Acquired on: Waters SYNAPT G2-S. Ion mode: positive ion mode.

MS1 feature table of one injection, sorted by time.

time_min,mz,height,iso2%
6.15,268.806,5.9e2,-
6.15,148.966,2.0e2,-
6.15,200.067,1.9e2,-
6.15,179.923,1.5e2,-
6.15,303.764,1.0e2,-
6.17,103.969,5.3e2,-
6.17,171.083,3.8e2,-
6.17,344.448,2.7e2,-
6.17,191.860,1.8e2,-
6.17,201.035,1.1e2,-
6.17,348.751,8.1e1,-
6.17,231.031,4.1e2,-
6.17,194.045,3.5e2,-
6.17,300.958,3.3e2,-
6.17,218.970,3.3e2,-
6.17,230.804,3.2e2,-
6.17,137.912,2.4e2,-
6.17,186.883,1.4e2,-
6.17,182.120,1.2e2,-
6.17,133.877,8.1e1,-
6.18,141.929,4.2e2,-
6.18,230.801,3.7e2,-
6.18,128.922,1.7e2,-
6.18,408.630,1.4e2,-
6.19,71.901,2.9e2,-
6.19,214.836,2.7e2,-
6.19,245.042,2.1e2,-
6.19,188.866,1.4e2,-
6.19,191.843,1.1e2,-
6.19,171.035,1.1e2,-
6.20,169.841,2.3e2,-
6.20,90.941,1.8e2,-
6.21,165.847,1.8e2,-
6.21,427.872,1.8e2,-
6.21,212.799,1.6e2,-
6.21,192.866,1.2e2,-
6.21,177.043,1.1e2,-
6.22,174.118,4.5e2,-
6.22,223.821,2.8e2,-
6.22,245.799,2.6e2,-
